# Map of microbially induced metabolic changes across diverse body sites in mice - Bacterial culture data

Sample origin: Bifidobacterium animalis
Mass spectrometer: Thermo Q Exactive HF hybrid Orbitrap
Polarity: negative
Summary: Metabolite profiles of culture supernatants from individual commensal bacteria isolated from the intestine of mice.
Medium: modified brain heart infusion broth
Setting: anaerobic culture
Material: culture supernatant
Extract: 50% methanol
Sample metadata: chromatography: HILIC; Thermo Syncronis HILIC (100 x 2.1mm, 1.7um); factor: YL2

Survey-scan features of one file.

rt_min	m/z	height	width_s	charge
8.78	248.904	1.3e4	10	-
8.78	248.908	1.3e4	6	-
8.78	306.967	1.3e4	4	-
8.78	217.853	1.1e4	4	-
8.78	288.107	1.1e4	7	-
8.79	165.018	8.1e4	8	1
8.79	178.948	7.0e4	7	-
8.79	251.912	6.6e4	6	-
8.79	296.064	5.4e4	9	1
8.79	215.066	2.6e4	7	-
8.79	550.189	2.3e4	3	-
8.79	149.045	2.0e4	7	-
8.79	531.192	1.9e4	6	1
8.79	515.317	1.9e4	3	-
8.79	101.024	1.8e4	7	-
8.79	403.134	1.8e4	7	1
8.79	549.177	1.7e4	3	-
8.79	503.208	1.7e4	3	-
8.79	180.921	1.2e4	6	-
8.79	400.266	1.1e4	2	-
8.81	175.959	1.1e5	5	-
8.81	275.124	6.9e4	3	-
8.81	304.913	4.0e4	5	-
8.81	242.942	4.0e4	7	-
8.81	121.029	1.9e4	9	-
8.81	278.980	1.1e4	6	-
8.82	117.928	9.8e4	50	1
8.82	282.156	8.3e4	3	1
8.82	117.919	3.0e4	4	-
8.83	96.987	1.9e4	5	-
8.83	195.905	1.2e4	10	-
8.84	114.934	4.1e4	54	-
8.86	171.910	7.1e4	13	-
8.86	273.192	2.4e4	3	-
8.86	118.926	2.1e4	72	-
8.86	301.198	1.4e4	3	-
8.86	398.250	1.3e4	3	-
8.86	229.951	1.2e4	22	-
8.87	145.931	4.0e4	41	-
8.87	100.926	3.4e4	3	-
8.89	117.919	6.2e4	5	-
8.89	100.926	3.5e4	3	-
8.89	530.292	2.1e4	2	-
8.91	134.865	3.4e4	6	-
8.91	188.949	2.5e4	17	-
8.91	97.931	1.9e4	5	-
8.91	101.941	1.6e4	6	-
8.91	146.927	1.2e4	5	-
8.93	100.926	5.4e4	5	-
8.94	245.946	1.6e4	36	-
8.94	172.946	1.4e4	20	-
8.94	569.681	1.4e4	8	2
8.96	243.967	9.6e4	20	1
8.96	100.926	6.0e4	4	-
8.96	115.897	2.0e4	17	-
8.96	173.962	1.2e4	36	-
8.97	578.686	3.8e4	5	2
8.97	273.977	1.8e4	25	1
8.98	100.914	2.2e4	8	-
8.98	175.957	1.3e4	24	-
8.98	202.957	1.2e4	35	-
9.00	157.967	1.7e4	31	-
9.01	331.103	1.2e4	11	-
9.05	102.937	2.0e4	38	-
9.06	145.926	2.0e4	81	-
9.06	119.924	1.5e4	17	-
9.07	97.931	3.2e4	40	-
9.07	331.106	2.5e4	12	-
9.07	286.094	1.2e4	70	-
9.07	158.900	1.1e4	5	-
9.08	102.932	9.6e4	43	-
9.10	117.924	2.5e4	45	-
9.12	183.933	6.3e4	50	1
9.15	119.924	1.5e4	4	-
9.15	100.914	1.5e4	14	-
9.16	100.914	2.3e4	24	-
9.16	83.930	1.5e4	38	-
9.18	142.928	1.0e5	86	-
9.18	146.921	5.7e4	81	-
9.18	331.106	2.4e4	10	1
9.18	115.897	2.0e4	15	-
9.18	166.053	1.5e4	44	-
9.20	117.919	9.0e4	57	-
9.20	192.928	4.4e4	100	-
9.20	101.924	1.5e4	64	-
9.21	146.923	4.9e4	154	-
9.21	119.924	1.4e4	12	-
9.21	144.955	1.1e4	18	-
9.22	100.926	6.5e4	5	-
9.26	101.941	2.8e4	24	-
9.29	100.926	5.8e4	3	1
9.29	160.935	1.7e4	91	-
9.30	158.900	1.4e4	17	-
9.34	61.988	1.2e4	71	-
9.35	100.952	2.1e4	30	-
9.36	155.873	1.2e4	44	-
9.36	144.891	1.2e4	50	-
9.39	331.106	2.2e4	23	-
9.41	100.914	2.1e4	17	-
9.41	115.944	1.4e4	11	-
9.42	100.926	5.6e4	3	-
9.44	158.900	1.2e4	25	-
9.45	137.891	1.9e4	50	-
9.45	119.924	1.3e4	6	-
9.46	100.926	5.5e4	9	-
9.46	136.892	1.7e4	82	-
9.48	116.035	3.3e4	33	-
9.49	100.926	5.4e4	4	-
9.50	202.928	2.8e4	11	-
9.50	101.941	2.6e4	5	-
9.51	144.955	1.1e4	36	-
9.54	132.900	2.7e4	53	-
9.54	224.802	1.8e4	85	-
9.55	83.930	1.3e4	6	-
9.56	189.920	2.6e4	93	-
9.58	100.926	5.8e4	4	-
9.58	117.055	1.2e4	62	-
9.59	100.914	1.9e4	17	-
9.60	100.926	5.3e4	6	-
9.60	129.936	3.3e4	104	-
9.60	174.925	1.4e4	67	-
9.61	101.941	2.7e4	5	-
9.63	96.969	5.2e4	4	-
9.63	134.865	1.3e4	35	-
9.64	132.900	3.1e4	49	-
9.64	117.924	1.9e4	5	-
9.64	146.927	1.8e4	36	-
9.66	84.938	1.1e4	16	-
9.68	100.926	5.0e4	5	-
9.68	312.835	3.7e4	66	-
9.69	116.035	3.9e4	19	1
9.69	115.943	1.6e4	11	-
9.73	328.808	3.1e4	74	-
9.73	145.931	2.0e4	5	-
9.73	117.924	1.9e4	19	-
9.74	100.926	5.4e4	12	-
9.74	128.928	3.2e4	94	-
9.74	193.926	2.6e4	52	-
9.74	97.931	2.5e4	11	-
9.77	100.914	1.8e4	14	-
9.80	114.934	2.7e4	13	-
9.88	115.897	1.4e4	38	-
9.89	100.926	4.3e4	11	-
9.94	97.931	1.8e4	11	-
9.96	145.931	1.7e4	3	-
9.96	100.914	1.4e4	20	-
9.99	116.035	3.7e4	11	-
9.99	101.941	2.1e4	8	-
10.01	195.050	1.7e4	51	1
10.02	145.931	1.3e4	8	-
10.04	117.924	1.3e4	45	-
10.06	100.926	3.9e4	32	-
10.13	100.926	3.6e4	3	-
10.13	145.931	1.3e4	8	-
10.15	207.836	6.5e4	19	-
10.15	97.931	1.7e4	5	-
10.17	117.919	4.7e4	10	-
10.17	101.941	2.2e4	10	-
10.18	114.934	2.0e4	11	-
10.25	100.914	1.2e4	8	-
10.27	146.927	1.2e4	19	-
10.28	116.035	3.7e4	8	-
10.30	101.941	1.8e4	7	-
10.32	96.969	1.9e4	5	-
10.36	117.919	3.8e4	12	-
10.37	145.931	1.2e4	27	-
10.39	114.934	1.6e4	7	-
10.40	116.035	2.8e4	4	-
10.40	209.833	2.7e4	86	-
10.44	125.873	2.5e4	87	-
10.45	205.839	8.3e4	96	-
10.45	101.941	1.6e4	13	-
10.45	331.106	1.2e4	13	-
10.51	207.836	8.0e4	79	1
10.51	142.928	4.7e4	36	-
10.51	117.919	3.4e4	8	-
10.51	117.928	3.4e4	11	-
10.52	127.870	1.6e4	83	-
10.54	171.910	1.2e4	8	-
10.59	101.941	1.3e4	4	-
10.61	100.926	2.2e4	4	-
10.63	116.035	2.6e4	21	-
10.63	114.934	1.4e4	33	-
10.64	117.919	2.8e4	8	-
10.66	217.864	4.4e4	93	-
10.66	117.928	2.7e4	11	1
10.66	100.926	2.4e4	7	-
10.68	215.867	7.0e4	94	-
10.68	225.896	2.9e4	89	-
10.68	101.941	1.1e4	5	-
10.69	171.946	2.2e4	55	-
10.70	144.066	1.8e4	77	1
10.70	117.055	1.1e4	44	-
10.73	100.926	1.9e4	4	-
10.75	101.941	1.1e4	6	-
10.80	117.919	2.6e4	5	-
10.84	117.928	2.3e4	5	-
10.84	101.941	1.2e4	9	-
10.89	195.810	4.0e4	60	-
10.89	116.035	2.5e4	6	-
